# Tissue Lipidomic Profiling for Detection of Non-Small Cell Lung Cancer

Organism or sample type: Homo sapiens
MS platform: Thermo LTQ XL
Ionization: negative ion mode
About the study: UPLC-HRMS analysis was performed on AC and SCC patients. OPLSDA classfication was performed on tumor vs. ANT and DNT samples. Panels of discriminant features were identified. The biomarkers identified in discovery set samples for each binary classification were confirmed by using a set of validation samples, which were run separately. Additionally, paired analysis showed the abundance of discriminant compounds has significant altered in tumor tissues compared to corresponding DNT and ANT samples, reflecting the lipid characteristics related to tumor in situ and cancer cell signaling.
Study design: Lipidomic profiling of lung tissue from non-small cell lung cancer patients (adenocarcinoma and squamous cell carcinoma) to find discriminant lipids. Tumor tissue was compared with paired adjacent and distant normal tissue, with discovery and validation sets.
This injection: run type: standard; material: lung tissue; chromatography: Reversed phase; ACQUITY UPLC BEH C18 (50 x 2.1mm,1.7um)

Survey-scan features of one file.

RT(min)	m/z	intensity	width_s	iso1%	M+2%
9.65	205.0244	1.2e4	31	-	-
9.65	308.0983	1.2e4	13	-	-
9.67	179.0340	1.9e4	89	-	-
9.67	247.0353	1.9e4	13	-	-
9.67	280.9822	1.3e4	27	-	-
9.69	215.0915	1.6e4	33	-	-
9.69	114.0180	1.3e4	19	-	-
9.69	141.0906	1.3e4	7	-	-
9.69	165.0544	1.3e4	27	-	-
9.69	146.9952	1.1e4	11	-	-
9.69	138.0293	1.1e4	43	-	-
9.69	227.0917	9.7e3	11	-	-
9.71	257.9587	1.5e4	14	-	-
9.71	201.0759	1.5e4	20	-	-
9.73	298.9567	1.7e4	106	-	-
9.73	209.0455	1.7e4	35	-	-
9.73	520.9092	1.6e4	25	-	-
9.73	193.0501	1.2e4	26	-	-
9.73	209.0812	1.1e4	7	-	-
9.75	231.9829	2.0e4	32	-	-
9.75	112.9799	1.7e4	16	-	-
9.75	250.1441	1.5e4	35	-	-
9.75	192.8891	1.4e4	21	-	-
9.75	207.0037	1.4e4	8	-	-
9.75	207.1015	1.4e4	52	-	-
9.75	325.2167	1.1e4	11	-	-
9.77	184.0503	1.6e4	89	-	-
9.77	170.0448	1.6e4	27	-	-
9.77	440.9107	1.3e4	11	-	-
9.79	112.9880	1.8e4	20	-	-
9.79	133.0028	1.4e4	14	-	-
9.79	200.0561	1.4e4	9	-	-
9.79	147.0295	1.3e4	18	-	-
9.79	264.7656	1.1e4	8	-	-
9.79	230.0197	1.1e4	5	-	-
9.79	166.0397	1.1e4	11	-	-
9.81	125.8986	2.4e4	14	-	-
9.81	174.0296	1.6e4	82	-	-
9.81	471.9821	1.6e4	13	-	-
9.81	331.1054	1.5e4	13	-	-
9.81	255.1957	1.1e4	8	-	-
9.83	328.9758	1.5e4	38	-	-
9.83	222.0269	1.4e4	17	-	-
9.83	218.9700	1.3e4	14	-	-
9.83	212.8807	1.2e4	13	-	-
9.83	175.0612	1.0e4	8	-	-
9.85	158.8917	1.4e4	23	-	-
9.85	414.9117	9.9e3	15	-	-
9.87	136.8902	1.7e4	27	-	-
9.87	136.0024	1.7e4	24	-	-
9.87	156.0652	1.3e4	19	-	-
9.87	392.9295	1.2e4	7	-	-
9.89	671.4655	1.3e4	42	-	-
9.89	189.8877	1.1e4	12	-	-
9.91	280.9378	1.1e4	12	-	-
9.93	161.8927	1.8e4	61	-	-
9.93	149.9818	1.5e4	23	-	-
9.93	230.0198	1.2e4	8	-	-
9.93	226.9651	1.1e4	11	-	-
9.95	108.0187	1.9e4	209	-	-
9.95	102.0081	1.8e4	76	-	-
9.95	114.9882	1.4e4	20	-	-
9.95	139.9974	1.3e4	20	-	-
9.95	159.0549	1.2e4	24	-	-
9.97	231.9830	1.7e4	10	-	-
9.97	257.9587	1.5e4	15	-	-
9.97	210.0405	1.5e4	19	-	-
9.97	574.3220	1.1e4	8	-	-
9.99	199.0249	1.6e4	30	-	-
9.99	119.0001	1.5e4	29	-	-
9.99	254.0313	1.5e4	13	-	-
9.99	184.0609	1.4e4	10	-	-
9.99	111.0435	1.3e4	11	-	-
10.01	163.0599	1.9e4	38	-	-
10.01	178.0245	1.6e4	48	-	-
10.01	208.0610	1.3e4	11	-	-
10.01	114.0180	1.3e4	18	-	-
10.01	179.0197	1.2e4	23	-	-
10.03	197.0452	2.0e4	42	-	-
10.03	142.0032	1.7e4	35	-	-
10.05	217.9876	2.2e4	46	-	-
10.05	180.9806	1.7e4	18	-	-
10.05	161.8840	1.6e4	15	-	-
10.05	252.0158	1.3e4	29	-	-
10.05	180.8596	1.3e4	14	-	-
10.07	196.0613	1.8e4	81	-	-
10.09	367.9063	2.4e4	15	-	-
10.09	260.7712	2.4e4	17	-	-
10.09	165.9046	1.8e4	104	-	-
10.09	229.8734	1.8e4	10	-	-
10.09	240.8543	1.8e4	8	-	-
10.09	163.9976	1.7e4	160	-	-
10.09	171.8330	1.7e4	73	-	-
10.09	196.9426	1.7e4	21	-	-
10.09	183.0035	1.6e4	117	-	-
10.09	266.9513	1.6e4	12	-	-
10.09	141.0906	1.4e4	13	-	-
10.11	197.8510	2.4e4	14	-	-
10.11	201.0406	2.1e4	97	-	-
10.11	239.1281	1.7e4	55	-	-
